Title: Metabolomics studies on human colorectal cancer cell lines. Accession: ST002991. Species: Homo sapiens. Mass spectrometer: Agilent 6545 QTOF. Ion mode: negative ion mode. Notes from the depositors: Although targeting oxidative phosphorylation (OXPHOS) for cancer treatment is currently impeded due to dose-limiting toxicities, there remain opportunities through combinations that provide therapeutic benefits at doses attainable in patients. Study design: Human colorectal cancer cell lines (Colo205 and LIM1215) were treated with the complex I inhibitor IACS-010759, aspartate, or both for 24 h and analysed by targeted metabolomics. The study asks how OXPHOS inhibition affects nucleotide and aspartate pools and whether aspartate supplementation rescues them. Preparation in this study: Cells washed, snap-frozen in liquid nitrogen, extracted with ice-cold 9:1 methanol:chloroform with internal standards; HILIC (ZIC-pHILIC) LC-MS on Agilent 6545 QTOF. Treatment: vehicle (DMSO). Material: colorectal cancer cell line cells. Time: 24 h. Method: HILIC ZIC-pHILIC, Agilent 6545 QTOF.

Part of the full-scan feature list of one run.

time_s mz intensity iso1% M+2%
246 478.294 6.4e3 37 -
246 331.199 2.7e3 - -
247 223.170 6.1e3 - -
247 582.340 6.0e3 - -
247 478.319 3.6e3 - -
248 436.282 3.7e3 - -
248 845.574 3.3e3 - -
248 554.308 2.2e3 - -
249 313.191 3.4e3 - -
249 888.602 2.6e3 - -
250 331.001 3.9e3 - -
250 113.061 2.5e3 - -
250 471.941 2.2e3 - -
250 258.189 4.3e3 - -
250 844.600 2.6e3 - -
251 258.170 8.7e3 - -
251 729.551 2.3e3 - -
252 301.160 2.9e3 - -
252 594.988 3.7e3 - -
253 834.594 3.3e3 - -
253 583.343 2.2e3 - -
254 250.975 2.6e3 - -
254 536.529 2.2e3 - -
254 437.258 2.1e3 - -
254 269.160 3.0e3 - -
254 203.146 2.1e3 - -
255 239.158 6.9e3 - -
255 265.151 6.1e3 - -
255 257.159 2.7e3 - -
255 345.214 2.1e3 - -
256 211.116 3.8e3 - -
256 474.310 2.8e3 - -
256 603.986 2.7e3 - -
256 431.227 2.1e3 - -
256 530.966 2.1e3 - -
256 262.144 2.7e3 - -
256 321.214 2.5e3 - -
256 688.524 2.4e3 - -
256 431.258 2.1e3 - -
257 494.992 5.7e3 - -
257 240.160 3.4e3 - -
257 416.112 2.7e3 - -
257 421.225 2.5e3 - -
257 298.035 2.4e3 - -
258 444.995 5.4e3 - -
258 344.999 5.3e3 - -
258 672.487 2.8e3 - -
258 582.368 2.8e3 - -
258 240.142 2.7e3 - -
258 138.034 2.1e3 - -
258 327.179 2.4e3 - -
258 389.100 2.3e3 - -
259 234.987 3.0e3 - -
259 191.017 2.7e3 - -
259 452.277 2.7e3 - -
259 303.150 2.7e3 - -
260 594.962 8.1e3 - -
260 295.003 3.4e3 - -
260 361.184 3.0e3 - -
260 120.053 5.6e3 - -
260 361.188 3.9e3 - -
260 213.112 3.4e3 - -
260 347.169 3.3e3 - -
260 224.172 2.1e3 - -
260 279.179 2.1e3 - -
261 294.982 7.3e3 - -
261 394.998 5.8e3 - -
261 285.169 2.2e3 - -
262 326.051 2.6e3 - -
262 271.189 2.5e3 - -
262 693.970 2.2e3 - -
263 225.089 7.6e3 - -
263 225.109 4.8e3 - -
263 717.557 3.4e3 - -
263 834.595 2.8e3 - -
263 307.165 2.2e3 - -
263 365.159 2.2e3 - -
263 167.107 2.8e3 - -
263 196.110 2.7e3 - -
263 373.104 2.6e3 - -
263 842.568 2.4e3 - -
263 113.060 2.2e3 - -
264 229.180 3.9e3 - -
265 240.099 7.6e3 - -
265 560.900 6.0e3 - -
265 317.181 4.7e3 - -
265 205.108 3.4e3 - -
265 343.172 3.4e3 - -
265 244.175 4.2e3 - -
265 255.159 4.2e3 - -
266 317.160 8.1e3 20 -
266 360.239 3.4e3 - -
267 247.454 3.0e3 - -
267 380.998 2.7e3 - -
267 375.200 2.7e3 - -
267 401.164 2.6e3 - -
267 315.180 4.6e3 - -
267 171.102 3.8e3 - -
267 562.897 3.0e3 - -
267 217.143 2.2e3 - -
